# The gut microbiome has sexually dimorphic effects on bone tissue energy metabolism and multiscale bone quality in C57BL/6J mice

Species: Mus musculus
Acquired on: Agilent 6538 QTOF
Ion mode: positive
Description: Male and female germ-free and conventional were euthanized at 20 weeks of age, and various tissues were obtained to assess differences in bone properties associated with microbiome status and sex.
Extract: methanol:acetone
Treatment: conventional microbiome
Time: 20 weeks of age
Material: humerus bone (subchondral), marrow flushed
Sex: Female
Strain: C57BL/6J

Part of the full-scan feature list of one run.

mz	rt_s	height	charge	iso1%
103.127	11	1.9e4	-	-
100.109	13	2.6e4	-	-
158.959	13	2.3e4	-	-
294.932	13	1.6e4	-	-
138.097	13	1.1e4	-	-
102.127	15	2.3e5	-	-
108.077	15	9.7e3	-	-
122.095	17	1.7e5	-	-
124.086	18	6.9e4	-	-
138.101	18	9.8e3	-	-
137.110	18	9.4e3	-	-
162.123	22	9.6e3	-	-
261.128	33	9.6e3	1	18
460.262	59	9.6e5	1	22
472.353	59	3.2e5	1	31
625.385	60	3.5e6	1	33
537.333	60	1.8e6	1	28
604.438	60	1.6e6	1	36
648.459	60	1.5e6	1	35
560.407	60	1.4e6	1	33
576.401	60	1.2e6	1	37
493.306	60	1.1e6	1	28
582.361	60	8.8e5	1	20
415.208	60	8.4e5	1	26
516.380	60	7.1e5	1	32
851.391	60	6.4e5	1	53
532.379	60	5.6e5	-	-
449.279	60	3.8e5	1	27
119.082	60	2.1e5	-	-
488.352	60	1.7e5	-	-
597.336	60	1.4e5	-	-
405.255	60	1.3e5	-	-
230.245	60	1.2e5	-	-
553.308	60	6.1e4	-	-
372.238	60	5.9e4	-	-
268.205	60	5.1e4	-	-
103.952	60	4.8e4	-	-
620.428	62	1.6e6	1	36
245.133	62	1.3e6	1	10
438.187	62	3.3e5	1	17
124.086	62	3.1e5	-	-
641.358	62	1.8e5	1	34
676.493	62	9.2e4	-	-
123.088	62	5.8e4	-	-
632.467	62	5.7e4	-	-
100.109	62	5.0e4	-	-
669.410	63	2.2e6	1	35
664.453	63	1.7e6	1	37
437.190	63	1.3e6	-	-
289.155	63	5.4e5	1	14
685.386	63	2.0e5	1	39
720.515	63	1.1e5	-	-
136.110	63	1.1e5	-	-
544.411	63	3.0e4	-	-
122.095	64	3.4e5	-	-
488.290	64	1.8e5	1	38
453.164	64	7.5e4	-	-
616.459	64	5.9e4	-	-
713.437	67	8.7e5	1	39
102.127	67	3.2e5	1	7
312.230	67	1.4e5	-	-
764.539	67	4.9e4	-	-
708.476	69	9.7e5	1	40
729.410	69	1.8e5	1	38
313.239	69	2.1e4	-	-
660.478	70	4.0e4	-	-
629.339	70	2.0e4	-	-
688.513	71	5.2e4	-	-
512.412	73	2.5e4	-	-
243.117	74	4.7e4	-	-
752.509	75	4.7e5	1	41
773.440	75	6.2e4	-	-
604.438	77	1.6e6	1	35
780.536	77	9.1e5	1	43
556.437	77	4.5e4	-	-
356.256	78	9.4e4	1	18
732.542	78	5.5e4	1	43
704.511	78	2.1e4	-	-
648.459	79	2.6e6	1	35
192.155	79	9.3e5	1	10
174.143	79	4.2e5	-	-
156.135	79	6.4e4	-	-
175.150	79	4.7e4	-	-
138.097	79	3.5e4	-	-
262.196	79	2.9e4	-	-
444.272	79	2.8e4	-	-
298.220	79	2.5e4	-	-
662.473	79	2.3e4	-	-
794.522	79	1.5e4	-	-
134.113	81	6.0e4	-	-
600.460	81	5.9e4	-	-
116.102	81	4.7e4	-	-
400.250	81	2.5e4	-	-
342.205	81	1.8e4	-	-
825.561	82	1.9e5	1	29
275.107	82	3.2e4	-	-
692.488	84	1.8e6	1	39
824.562	84	4.3e5	1	44
321.123	84	3.2e4	-	-
706.497	84	2.3e4	-	-
342.244	84	2.0e4	-	-
664.453	85	7.2e5	1	38
669.410	85	6.1e5	1	38
685.386	85	1.4e5	1	40
817.457	85	5.0e4	1	47
644.488	85	4.7e4	-	-
319.132	85	4.3e4	-	-
275.141	85	2.7e4	-	-
720.515	85	1.9e4	-	-
616.459	86	2.6e4	-	-
776.568	86	2.5e4	-	-
204.118	86	2.5e4	-	-
488.298	86	2.1e4	-	-
319.163	86	1.9e4	-	-
628.336	88	6.3e4	1	38
333.182	88	3.9e4	-	-
750.525	88	1.6e4	-	-
214.136	89	2.5e5	1	10
289.036	89	4.1e4	-	-
174.010	89	2.6e4	-	-
736.510	90	9.2e5	1	39
713.437	92	8.3e5	1	40
708.476	92	6.2e5	1	42
729.410	92	1.4e5	1	39
319.169	92	2.2e4	-	-
689.517	92	1.3e4	-	-
195.117	93	2.5e4	-	-
386.230	93	1.1e4	-	-
660.478	94	2.9e4	-	-
160.127	94	2.0e4	-	-
230.034	94	1.0e4	-	-
861.487	96	2.7e4	1	47
840.558	97	7.2e4	-	-
173.076	97	4.3e4	-	-
391.188	97	1.1e4	-	-
771.478	99	1.3e4	-	-
465.222	99	1.3e4	-	-
775.434	100	1.7e4	-	-
792.562	100	1.1e4	-	-
757.458	101	8.4e5	1	41
752.509	101	4.2e5	1	45
774.437	101	4.3e4	1	35
245.133	101	1.3e4	-	-
709.467	104	4.4e4	1	36
704.511	104	2.7e4	1	40
136.110	105	9.3e3	-	-
509.252	107	1.1e4	-	-
435.215	107	9.5e3	-	-
217.103	108	1.5e6	1	9
815.500	109	1.2e4	-	-
801.487	112	6.5e5	1	44
796.533	112	2.3e5	1	49
884.587	112	2.8e4	1	50
748.536	112	2.0e4	1	41
363.155	114	2.5e4	-	-
670.599	114	1.0e4	-	-
753.492	115	5.2e4	1	41
123.054	116	1.1e5	1	8
197.001	118	1.3e5	1	7
239.142	118	7.2e4	-	-
284.203	118	7.1e4	1	14
203.011	118	2.9e4	-	-
912.617	118	2.7e4	1	55
160.127	118	2.5e4	-	-
133.084	118	1.0e4	-	-
240.149	118	9.7e3	-	-
820.592	119	1.0e4	-	-
407.182	120	3.3e4	-	-
550.620	120	2.7e4	1	42
102.088	122	1.6e5	-	-
868.586	122	8.7e4	1	49
841.555	122	4.9e4	1	36
859.529	122	1.5e4	-	-
553.275	122	1.2e4	-	-
845.516	123	5.0e5	1	46
218.982	123	5.4e4	-	-
270.975	123	1.0e4	-	-
261.448	123	9.4e3	-	-
261.128	124	2.5e6	1	10
434.250	124	5.9e4	2	47
135.001	124	2.4e4	-	-
797.515	126	5.9e4	1	41
153.039	126	4.5e4	-	-
286.971	126	1.4e4	-	-
354.958	126	1.3e4	-	-
110.031	127	1.9e4	-	-
283.172	129	1.4e4	-	-
328.230	130	3.0e4	-	-
368.417	131	3.0e4	-	-
307.156	131	2.6e4	-	-
903.555	131	1.2e4	-	-
305.294	131	1.0e4	-	-
885.568	133	2.7e4	1	46
889.538	134	2.5e5	1	46
456.264	134	1.3e5	2	48
203.046	134	2.7e4	-	-
242.277	134	1.5e4	-	-
106.108	134	1.3e4	-	-
104.353	134	1.1e4	-	-
104.990	135	1.9e4	-	-
